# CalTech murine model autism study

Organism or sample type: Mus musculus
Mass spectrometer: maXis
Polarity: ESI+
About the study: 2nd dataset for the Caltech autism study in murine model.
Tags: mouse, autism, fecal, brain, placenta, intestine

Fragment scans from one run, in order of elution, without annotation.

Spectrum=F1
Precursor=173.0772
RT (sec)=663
m/e & intensity \\
126.9642 & 10 \\
130.0590 & 17 \\
133.9316 & 5 \\
173.0766 & 100 \\

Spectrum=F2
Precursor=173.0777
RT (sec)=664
m/e & intensity \\
119.0129 & 9 \\
130.0589 & 15 \\
131.0613 & 14 \\
132.9353 & 11 \\
163.9671 & 7 \\
171.1342 & 8 \\
173.0785 & 100 \\

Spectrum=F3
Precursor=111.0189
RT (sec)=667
m/e & intensity \\
78.0007 & 10 \\
78.9988 & 48 \\
79.9976 & 6 \\
88.0046 & 100 \\
89.0064 & 9 \\
97.0085 & 32 \\
97.9980 & 17 \\
100.0121 & 17 \\
100.0813 & 3 \\
101.0093 & 8 \\
108.9856 & 8 \\
109.0163 & 17 \\
111.0174 & 7 \\

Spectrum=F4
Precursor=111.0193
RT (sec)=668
m/e & intensity \\
76.0021 & 22 \\
78.9982 & 100 \\
79.9956 & 6 \\
84.9944 & 15 \\
87.9403 & 12 \\
88.0021 & 56 \\
93.0025 & 22 \\
97.0087 & 82 \\
97.1171 & 8 \\
98.0014 & 25 \\
100.0129 & 46 \\
106.0167 & 19 \\
107.0120 & 17 \\
109.0149 & 21 \\
111.0189 & 33 \\

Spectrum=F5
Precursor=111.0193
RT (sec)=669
m/e & intensity \\
78.9980 & 47 \\
88.0035 & 100 \\
88.9988 & 10 \\
93.0027 & 11 \\
97.0087 & 89 \\
98.0063 & 13 \\
99.8722 & 9 \\
100.0106 & 25 \\
106.0140 & 16 \\
109.0173 & 37 \\

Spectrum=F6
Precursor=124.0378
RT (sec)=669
m/e & intensity \\
123.0519 & 43 \\
123.0919 & 18 \\
124.0381 & 100 \\
124.0857 & 55 \\
124.1561 & 5 \\

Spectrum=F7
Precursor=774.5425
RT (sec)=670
m/e & intensity \\
87.0994 & 5 \\
124.9999 & 9 \\
133.0993 & 7 \\
159.1125 & 7 \\
184.0721 & 100 \\
185.0779 & 13 \\
195.0015 & 5 \\
205.1228 & 5 \\
214.1369 & 5 \\
295.1759 & 5 \\
340.2915 & 5 \\
354.2883 & 4 \\
385.1657 & 4 \\
385.2742 & 52 \\
386.2752 & 13 \\
390.2764 & 26 \\
465.3123 & 6 \\
475.1935 & 5 \\
508.2784 & 8 \\
573.4853 & 4 \\
595.4668 & 9 \\
603.5475 & 6 \\
629.5391 & 5 \\
633.5234 & 12 \\
634.5353 & 9 \\
635.5293 & 5 \\
637.5453 & 10 \\
728.4832 & 7 \\
756.5324 & 5 \\
757.5249 & 5 \\
770.5007 & 9 \\
771.5111 & 22 \\
772.5215 & 10 \\
772.5893 & 51 \\
772.6491 & 6 \\
774.5480 & 51 \\

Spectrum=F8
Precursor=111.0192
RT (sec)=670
m/e & intensity \\
78.9984 & 58 \\
79.9953 & 13 \\
82.9975 & 12 \\
84.9944 & 17 \\
88.0036 & 81 \\
91.0090 & 35 \\
97.0079 & 85 \\
98.0022 & 31 \\
100.0116 & 100 \\
106.0146 & 55 \\
107.0055 & 13 \\
107.0594 & 5 \\

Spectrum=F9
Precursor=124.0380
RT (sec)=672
m/e & intensity \\
85.0266 & 4 \\
124.0386 & 100 \\

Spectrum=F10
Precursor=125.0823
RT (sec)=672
m/e & intensity \\
115.9626 & 100 \\
116.9722 & 30 \\

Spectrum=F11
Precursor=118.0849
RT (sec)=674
m/e & intensity \\
75.0528 & 6 \\
118.0841 & 100 \\

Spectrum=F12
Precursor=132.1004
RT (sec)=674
m/e & intensity \\
86.0960 & 100 \\
87.1005 & 28 \\
88.0028 & 9 \\
90.9725 & 7 \\
97.0074 & 12 \\
111.0149 & 12 \\
112.0159 & 12 \\
114.0516 & 14 \\
114.1165 & 11 \\
121.0364 & 10 \\
121.9541 & 5 \\
132.1017 & 93 \\

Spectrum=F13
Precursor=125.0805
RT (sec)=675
m/e & intensity \\
80.0483 & 46 \\
106.0258 & 27 \\
115.9609 & 100 \\
116.9213 & 25 \\
116.9429 & 23 \\
116.9712 & 45 \\
118.9653 & 26 \\

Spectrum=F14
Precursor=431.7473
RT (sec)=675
m/e & intensity \\
86.0951 & 55 \\
142.9755 & 34 \\
143.0004 & 32 \\
151.9895 & 32 \\
153.0255 & 59 \\
153.9896 & 45 \\
162.0199 & 33 \\
169.0867 & 33 \\
174.9946 & 32 \\
176.9846 & 75 \\
179.0000 & 34 \\
184.0706 & 100 \\
195.0240 & 54 \\
199.0002 & 72 \\
207.0484 & 39 \\
209.0489 & 39 \\
215.0075 & 32 \\
226.0424 & 39 \\
229.0260 & 38 \\
229.0488 & 33 \\
240.9909 & 49 \\
241.0218 & 36 \\
243.0912 & 39 \\
245.0854 & 61 \\
251.0488 & 36 \\
258.1504 & 34 \\
277.0775 & 39 \\
301.0770 & 34 \\
311.0747 & 37 \\
329.0932 & 36 \\
382.1793 & 55 \\
385.1682 & 58 \\
387.1570 & 54 \\
397.7217 & 38 \\
429.2787 & 50 \\
429.3422 & 54 \\

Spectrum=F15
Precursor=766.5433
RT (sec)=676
m/e & intensity \\
83.0477 & 3 \\
89.0594 & 3 \\
91.0549 & 3 \\
120.9638 & 7 \\
123.1184 & 3 \\
132.0869 & 3 \\
146.9779 & 5 \\
149.1277 & 3 \\
153.1288 & 3 \\
164.0038 & 6 \\
184.0720 & 100 \\
185.0746 & 12 \\
195.0004 & 4 \\
203.1749 & 6 \\
267.2704 & 3 \\
300.0590 & 3 \\
339.2853 & 7 \\
340.2931 & 9 \\
362.2735 & 3 \\
393.2935 & 4 \\
499.0891 & 3 \\
524.3279 & 3 \\
563.4645 & 3 \\
577.5172 & 13 \\
578.5161 & 8 \\
625.5200 & 39 \\
626.5231 & 15 \\
627.5337 & 14 \\
628.1702 & 3 \\
724.5005 & 3 \\
747.5271 & 3 \\
762.5923 & 10 \\
763.5239 & 5 \\
763.5999 & 3 \\
764.5692 & 21 \\
766.5449 & 36 \\

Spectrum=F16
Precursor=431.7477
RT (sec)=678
m/e & intensity \\
125.0024 & 35 \\
128.0567 & 39 \\
133.0799 & 38 \\
140.9851 & 70 \\
150.9756 & 42 \\
153.9901 & 38 \\
160.9790 & 42 \\
163.0126 & 100 \\
169.0152 & 48 \\
179.1038 & 38 \\
183.0304 & 69 \\
184.0744 & 97 \\
188.0002 & 45 \\
189.0031 & 35 \\
192.1422 & 38 \\
195.0294 & 38 \\
200.9845 & 35 \\
216.1268 & 42 \\
227.0175 & 75 \\
231.1495 & 39 \\
240.1026 & 37 \\
241.0469 & 38 \\
251.0589 & 37 \\
253.1253 & 38 \\
263.0673 & 42 \\
269.1359 & 45 \\
274.0947 & 66 \\
283.0916 & 46 \\
328.1065 & 37 \\
375.2103 & 45 \\
377.2124 & 38 \\
382.1675 & 77 \\
383.1805 & 37 \\
389.2198 & 39 \\
417.2552 & 39 \\
429.2538 & 37 \\

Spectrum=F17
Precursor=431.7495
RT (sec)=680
m/e & intensity \\
86.0936 & 47 \\
122.1064 & 26 \\
124.9947 & 26 \\
167.0090 & 29 \\
169.0039 & 30 \\
177.1172 & 33 \\
184.0717 & 100 \\
184.9838 & 49 \\
188.1060 & 30 \\
189.0003 & 40 \\
191.0298 & 36 \\
193.0247 & 29 \\
196.0147 & 27 \\
209.0083 & 28 \\
213.0279 & 30 \\
217.0489 & 27 \\
223.0460 & 34 \\
230.0001 & 28 \\
240.2410 & 26 \\
251.0536 & 34 \\
255.0416 & 27 \\
263.0774 & 37 \\
265.1443 & 26 \\
279.0789 & 46 \\
283.2643 & 36 \\
295.9969 & 29 \\
299.2836 & 34 \\
300.0746 & 28 \\
302.0733 & 37 \\
327.1256 & 27 \\
331.2213 & 34 \\
382.1624 & 40 \\
388.1587 & 30 \\
391.0244 & 30 \\
417.2660 & 32 \\
429.3821 & 55 \\

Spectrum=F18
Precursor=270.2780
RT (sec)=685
m/e & intensity \\
127.9777 & 4 \\
145.0673 & 6 \\
174.0988 & 4 \\
196.1232 & 6 \\
203.1399 & 4 \\
235.1987 & 4 \\
254.1379 & 5 \\
270.2817 & 100 \\

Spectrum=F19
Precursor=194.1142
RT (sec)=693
m/e & intensity \\
135.0442 & 38 \\
136.0319 & 5 \\
136.0746 & 10 \\
152.0806 & 7 \\
177.1139 & 4 \\
181.0239 & 8 \\
194.1178 & 100 \\

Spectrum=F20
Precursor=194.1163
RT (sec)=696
m/e & intensity \\
89.0588 & 5 \\
107.0678 & 5 \\
110.0691 & 4 \\
135.0410 & 28 \\
136.0441 & 7 \\
139.9923 & 5 \\
143.9713 & 5 \\
151.9381 & 6 \\
153.9509 & 5 \\
166.0899 & 4 \\
167.0658 & 6 \\
169.9902 & 5 \\
172.9757 & 10 \\
194.1181 & 100 \\

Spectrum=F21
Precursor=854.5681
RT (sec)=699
m/e & intensity \\
86.0943 & 13 \\
131.0840 & 7 \\
146.9814 & 49 \\
184.0714 & 73 \\
185.0798 & 5 \\
221.9237 & 5 \\
305.9750 & 6 \\
339.2884 & 6 \\
349.1812 & 5 \\
386.2853 & 6 \\
465.2365 & 5 \\
467.2513 & 8 \\
514.2522 & 5 \\
549.2764 & 5 \\
578.5242 & 5 \\
649.5175 & 21 \\
651.5270 & 9 \\
652.5743 & 6 \\
656.5747 & 5 \\
671.4996 & 48 \\
672.5018 & 16 \\
673.5089 & 27 \\
674.5146 & 17 \\
675.5307 & 11 \\
790.5633 & 6 \\
795.4901 & 38 \\
796.4993 & 14 \\
797.5025 & 36 \\
798.4891 & 7 \\
799.5220 & 13 \\
808.0060 & 5 \\
850.5786 & 5 \\
851.5769 & 7 \\
852.0604 & 6 \\
852.5272 & 5 \\
854.5692 & 100 \\

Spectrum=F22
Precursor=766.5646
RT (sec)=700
m/e & intensity \\
79.0582 & 3 \\
86.0956 & 4 \\
107.8676 & 4 \\
164.0068 & 5 \\
184.0718 & 100 \\
185.0789 & 12 \\
201.1649 & 5 \\
265.2280 & 3 \\
273.2601 & 3 \\
277.9782 & 3 \\
309.3030 & 3 \\
339.2868 & 5 \\
341.3040 & 8 \\
396.7046 & 3 \\
420.2918 & 2 \\
422.2559 & 2 \\
562.4064 & 3 \\
577.5238 & 6 \\
578.5206 & 5 \\
601.5179 & 3 \\
623.4662 & 3 \\
624.5066 & 3 \\
625.5202 & 22 \\
626.5316 & 6 \\
627.5290 & 5 \\
629.5461 & 3 \\
707.4683 & 3 \\
707.5144 & 5 \\
708.5080 & 4 \\
722.4756 & 3 \\
734.4174 & 3 \\
762.5968 & 3 \\
763.4958 & 3 \\
763.6050 & 4 \\
764.5330 & 14 \\
766.5699 & 50 \\

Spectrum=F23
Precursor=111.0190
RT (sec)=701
m/e & intensity \\
78.0010 & 12 \\
78.9982 & 61 \\
88.0027 & 100 \\
88.9954 & 15 \\
91.0298 & 18 \\
91.9938 & 16 \\
97.0087 & 33 \\
98.0010 & 19 \\
100.0119 & 68 \\
106.0100 & 19 \\
109.0225 & 21 \\
111.0167 & 18 \\

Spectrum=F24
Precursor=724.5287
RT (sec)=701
m/e & intensity \\
85.0638 & 4 \\
95.0835 & 6 \\
107.0825 & 4 \\
117.0667 & 4 \\
119.0838 & 6 \\
123.1187 & 4 \\
129.0532 & 6 \\
133.1044 & 5 \\
146.9773 & 6 \\
147.1152 & 7 \\
172.1186 & 4 \\
184.0735 & 6 \\
197.1173 & 5 \\
203.1791 & 14 \\
261.2536 & 4 \\
262.2580 & 4 \\
266.2812 & 6 \\
269.2230 & 9 \\
279.2726 & 12 \\
284.2994 & 4 \\
287.2435 & 7 \\
330.2775 & 4 \\
361.2731 & 100 \\
362.2738 & 12 \\
364.2575 & 42 \\
365.2592 & 9 \\
438.2905 & 8 \\
484.2787 & 10 \\
523.4648 & 6 \\
545.4540 & 7 \\
564.4775 & 4 \\
583.5105 & 32 \\
584.5167 & 10 \\
669.4505 & 4 \\
685.4429 & 4 \\
724.5310 & 94 \\

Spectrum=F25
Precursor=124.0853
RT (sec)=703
m/e & intensity \\
78.0330 & 1 \\
84.0415 & 3 \\
115.9658 & 5 \\
124.0857 & 100 \\

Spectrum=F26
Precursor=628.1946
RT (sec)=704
m/e & intensity \\
149.0441 & 4 \\
167.0527 & 5 \\
207.0317 & 15 \\
209.0106 & 5 \\
223.0625 & 47 \\
224.0648 & 8 \\
225.0421 & 30 \\
226.0421 & 6 \\
250.9656 & 3 \\
265.0149 & 6 \\
266.9983 & 13 \\
267.9977 & 6 \\
268.9929 & 4 \\
281.0496 & 28 \\
282.0487 & 9 \\
283.0408 & 6 \\
285.0104 & 31 \\
286.0075 & 7 \\
287.0013 & 4 \\
297.0819 & 11 \\
298.0827 & 3 \\
299.0621 & 27 \\
301.0565 & 4 \\
341.0171 & 8 \\
343.0134 & 4 \\
355.0699 & 66 \\
356.0691 & 24 \\
357.0688 & 11 \\
359.0259 & 10 \\
360.0247 & 5 \\
371.1001 & 100 \\
372.1010 & 30 \\
373.0965 & 19 \\
429.0871 & 5 \\
445.1198 & 19 \\
446.1118 & 4 \\

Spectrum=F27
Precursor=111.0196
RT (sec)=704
m/e & intensity \\
78.9985 & 86 \\
79.9967 & 20 \\
83.9974 & 15 \\
84.9989 & 25 \\
88.0030 & 100 \\
97.0096 & 34 \\
97.9979 & 23 \\
100.0091 & 50 \\
109.0159 & 16 \\

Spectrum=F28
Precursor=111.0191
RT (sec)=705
m/e & intensity \\
78.9992 & 48 \\
84.0000 & 13 \\
88.0046 & 83 \\
89.0014 & 9 \\
91.0079 & 19 \\
92.0154 & 9 \\
97.0092 & 100 \\
98.0048 & 20 \\
99.0096 & 11 \\
100.0126 & 18 \\
101.0139 & 15 \\
106.0126 & 26 \\
109.0181 & 9 \\
111.0226 & 10 \\

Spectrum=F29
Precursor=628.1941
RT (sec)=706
m/e & intensity \\
149.0389 & 12 \\
184.0805 & 6 \\
207.0309 & 20 \\
208.0351 & 10 \\
223.0643 & 51 \\
224.0614 & 12 \\
225.0413 & 24 \\
227.0615 & 7 \\
266.9988 & 10 \\
268.9965 & 10 \\
269.9687 & 8 \\
281.0500 & 47 \\
282.0407 & 13 \\
283.0361 & 6 \\
285.0107 & 27 \\
297.0827 & 24 \\
298.0856 & 7 \\
299.0598 & 37 \\
300.0610 & 11 \\
301.0592 & 10 \\
341.0164 & 14 \\
341.3002 & 6 \\
355.0682 & 100 \\
356.0705 & 22 \\
357.0695 & 13 \\
358.0673 & 7 \\
359.0269 & 22 \\
360.0309 & 9 \\
361.0275 & 6 \\
371.0998 & 96 \\
372.0963 & 16 \\
373.0958 & 28 \\
374.0981 & 10 \\
445.1236 & 19 \\
447.1208 & 8 \\
625.3298 & 6 \\

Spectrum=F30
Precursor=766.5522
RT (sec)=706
m/e & intensity \\
124.9962 & 4 \\
131.0821 & 3 \\
146.9808 & 5 \\
166.0620 & 3 \\
183.8590 & 4 \\
184.0730 & 100 \\
185.0739 & 8 \\
195.0004 & 4 \\
226.0217 & 2 \\
264.2471 & 4 \\
319.6869 & 2 \\
328.2568 & 5 \\
341.2079 & 4 \\
370.3625 & 2 \\
378.2773 & 3 \\
454.1699 & 2 \\
458.2884 & 3 \\
478.3140 & 2 \\
561.4413 & 3 \\
561.5273 & 3 \\
625.5267 & 43 \\
626.5239 & 13 \\
627.5355 & 9 \\
707.4946 & 8 \\
708.6631 & 2 \\
712.5370 & 3 \\
762.5469 & 2 \\
762.6064 & 4 \\
762.6390 & 3 \\
763.0416 & 3 \\
763.5081 & 3 \\
763.5618 & 3 \\
763.6069 & 3 \\
764.1904 & 3 \\
764.5115 & 9 \\
764.6627 & 2 \\

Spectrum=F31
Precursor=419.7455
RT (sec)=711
m/e & intensity \\
86.0932 & 42 \\
123.1164 & 23 \\
124.9921 & 31 \\
131.0013 & 21 \\
140.9826 & 35 \\
157.9920 & 33 \\
163.0161 & 46 \\
165.0000 & 20 \\
167.0125 & 28 \\
176.9967 & 26 \\
181.0105 & 24 \\
184.0698 & 73 \\
192.0023 & 28 \\
195.0088 & 24 \\
195.1286 & 21 \\
196.9780 & 26 \\
203.0144 & 23 \\
205.0017 & 23 \\
209.0367 & 21 \\
223.0244 & 24 \\
225.0322 & 25 \\
229.0425 & 21 \\
233.0895 & 23 \\
239.2304 & 22 \\
251.0386 & 31 \\
257.0491 & 23 \\
263.0545 & 36 \\
265.0753 & 32 \\
277.0680 & 39 \\
283.2589 & 22 \\
358.1554 & 22 \\
361.1657 & 100 \\
363.1637 & 46 \\
367.1690 & 22 \\
391.7271 & 23 \\
417.2851 & 38 \\

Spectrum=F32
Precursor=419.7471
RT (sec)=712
m/e & intensity \\
86.0949 & 48 \\
91.0516 & 19 \\
112.9916 & 17 \\
124.9995 & 67 \\
140.9853 & 24 \\
141.0006 & 20 \\
152.9935 & 16 \\
158.9842 & 16 \\
167.0020 & 29 \\
169.0005 & 19 \\
178.9895 & 16 \\
181.0314 & 37 \\
184.0703 & 30 \\
186.0012 & 26 \\
189.0290 & 21 \\
195.0033 & 21 \\
197.0116 & 16 \\
199.0014 & 21 \\
201.0044 & 19 \\
202.0738 & 16 \\
203.0159 & 17 \\
205.0231 & 26 \\
212.9973 & 25 \\
225.0239 & 17 \\
263.0569 & 30 \\
273.7761 & 17 \\
341.1678 & 16 \\
345.1701 & 16 \\
358.1538 & 17 \\
359.1703 & 32 \\
361.1667 & 100 \\
362.1534 & 21 \\
371.1807 & 17 \\
372.2115 & 16 \\
372.6980 & 16 \\
419.7532 & 26 \\

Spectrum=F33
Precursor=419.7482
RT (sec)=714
m/e & intensity \\
86.0938 & 46 \\
111.1105 & 24 \\
119.9740 & 19 \\
124.9990 & 67 \\
150.9780 & 19 \\
163.0194 & 50 \\
166.0564 & 24 \\
169.0120 & 30 \\
171.1404 & 35 \\
177.0229 & 31 \\
178.9822 & 22 \\
181.0301 & 35 \\
182.9979 & 21 \\
184.0707 & 41 \\
184.9829 & 19 \\
191.0105 & 22 \\
195.0644 & 19 \\
206.0423 & 24 \\
207.0159 & 19 \\
209.0164 & 28 \\
211.0248 & 26 \\
218.9949 & 27 \\
225.0417 & 36 \\
225.0777 & 26 \\
229.0058 & 22 \\
232.9311 & 20 \\
263.0583 & 30 \\
311.1308 & 19 \\
331.1666 & 28 \\
333.6575 & 19 \\
338.1492 & 24 \\
358.1700 & 47 \\
359.1459 & 19 \\
361.1676 & 100 \\
363.1558 & 33 \\
417.2534 & 21 \\

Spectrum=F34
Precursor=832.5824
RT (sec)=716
m/e & intensity \\
86.0953 & 7 \\
119.0810 & 2 \\
125.0003 & 2 \\
146.9811 & 16 \\
184.0718 & 51 \\
185.0760 & 3 \\
316.2134 & 1 \\
341.3021 & 2 \\
395.3180 & 1 \\
479.3361 & 1 \\
489.2409 & 2 \\
490.2351 & 1 \\
506.3652 & 2 \\
625.5355 & 1 \\
627.5316 & 6 \\
628.5377 & 1 \\
645.4814 & 1 \\
647.5008 & 9 \\
648.4916 & 2 \\
649.5183 & 29 \\
650.5148 & 8 \\
651.5336 & 3 \\
652.5385 & 1 \\
770.4921 & 1 \\
771.4883 & 2 \\
772.4957 & 1 \\
772.5436 & 1 \\
773.5150 & 19 \\
774.5095 & 6 \\
775.5076 & 2 \\
776.5223 & 1 \\
828.5419 & 4 \\
829.5357 & 3 \\
830.5670 & 16 \\
832.5848 & 100 \\

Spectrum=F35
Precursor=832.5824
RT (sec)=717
m/e & intensity \\
125.0005 & 1 \\
135.1212 & 2 \\
146.9574 & 1 \\
146.9808 & 23 \\
152.0072 & 1 \\
164.9905 & 2 \\
184.0724 & 57 \\
185.0760 & 4 \\
185.1338 & 2 \\
207.9985 & 1 \\
341.3028 & 3 \\
395.3102 & 1 \\
489.2306 & 3 \\
627.2382 & 1 \\
627.5322 & 4 \\
628.5424 & 1 \\
629.5479 & 2 \\
646.4860 & 2 \\
647.5005 & 6 \\
648.5151 & 4 \\
649.5134 & 31 \\
650.5204 & 15 \\
651.5329 & 5 \\
653.5886 & 2 \\
771.4919 & 6 \\
772.4840 & 2 \\
773.5105 & 23 \\
774.5123 & 10 \\
775.5180 & 4 \\
776.5914 & 2 \\
828.5526 & 2 \\
828.6487 & 2 \\
829.5507 & 2 \\
829.6155 & 2 \\
830.5651 & 18 \\
832.5852 & 100 \\

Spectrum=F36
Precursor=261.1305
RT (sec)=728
m/e & intensity \\
174.0595 & 100 \\
200.1492 & 96 \\
236.8945 & 68 \\
238.8932 & 64 \\

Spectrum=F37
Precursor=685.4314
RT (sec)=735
m/e & intensity \\
87.0434 & 3 \\
90.0211 & 5 \\
104.0407 & 3 \\
145.0803 & 3 \\
184.0705 & 12 \\
200.1256 & 4 \\
203.1287 & 2 \\
217.1771 & 3 \\
226.0356 & 4 \\
258.1638 & 5 \\
284.7028 & 4 \\
290.2661 & 3 \\
291.1571 & 3 \\
407.2668 & 2 \\
497.2707 & 3 \\
515.4668 & 3 \\
517.3773 & 2 \\
526.3641 & 2 \\
548.1506 & 4 \\
573.3456 & 2 \\
580.5055 & 3 \\
605.2878 & 2 \\
628.5335 & 4 \\
632.9045 & 5 \\
634.4423 & 3 \\
646.9835 & 2 \\
665.4518 & 2 \\
682.0095 & 4 \\
682.4297 & 2 \\
682.9771 & 5 \\
683.4720 & 4 \\
685.4309 & 100 \\

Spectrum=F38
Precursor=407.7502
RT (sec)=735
m/e & intensity \\
83.0839 & 17 \\
124.9966 & 33 \\
125.9941 & 14 \\
158.0259 & 23 \\
163.0110 & 35 \\
166.0589 & 19 \\
174.9869 & 14 \\
175.0057 & 19 \\
184.0747 & 42 \\
184.9865 & 16 \\
185.0091 & 22 \\
186.9798 & 14 \\
189.0059 & 17 \\
196.0954 & 15 \\
196.9937 & 17 \\
224.8802 & 16 \\
227.0563 & 14 \\
231.0722 & 18 \\
240.0207 & 20 \\
248.0015 & 17 \\
271.0121 & 25 \\
281.0811 & 19 \\
294.7990 & 14 \\
295.2581 & 18 \\
314.1572 & 17 \\
316.1468 & 17 \\
322.1523 & 14 \\
334.1436 & 33 \\
336.1852 & 15 \\
337.1646 & 100 \\
339.1815 & 17 \\
352.1987 & 17 \\
389.3146 & 16 \\
393.3969 & 29 \\
405.2094 & 19 \\
407.7511 & 64 \\

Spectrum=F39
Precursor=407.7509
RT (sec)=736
m/e & intensity \\
83.0805 & 21 \\
86.0959 & 36 \\
87.0400 & 30 \\
102.0883 & 66 \\
124.9972 & 41 \\
136.9970 & 24 \\
140.9921 & 51 \\
163.0158 & 54 \\
165.0140 & 23 \\
165.9988 & 24 \\
167.0057 & 28 \\
167.0343 & 40 \\
169.9454 & 26 \\
171.0005 & 51 \\
179.0045 & 29 \\
182.9916 & 24 \\
184.0731 & 41 \\
184.9821 & 23 \\
185.0445 & 29 \\
196.0495 & 39 \\
199.0246 & 32 \\
221.0259 & 23 \\
231.8703 & 29 \\
239.0512 & 21 \\
240.0999 & 37 \\
269.0858 & 30 \\
280.1697 & 27 \\
290.1023 & 22 \\
322.1163 & 31 \\
335.1472 & 23 \\
337.1657 & 99 \\
338.1583 & 37 \\
339.1542 & 100 \\
343.1560 & 26 \\
364.3069 & 31 \\
407.7532 & 36 \\

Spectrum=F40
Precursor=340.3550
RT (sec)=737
m/e & intensity \\
85.0637 & 5 \\
88.0737 & 9 \\
135.1137 & 8 \\
155.1769 & 8 \\
180.1518 & 9 \\
181.0261 & 6 \\
190.9956 & 6 \\
238.9303 & 9 \\
267.0742 & 3 \\
338.1718 & 5 \\
338.2141 & 8 \\
338.3414 & 22 \\
340.3559 & 100 \\
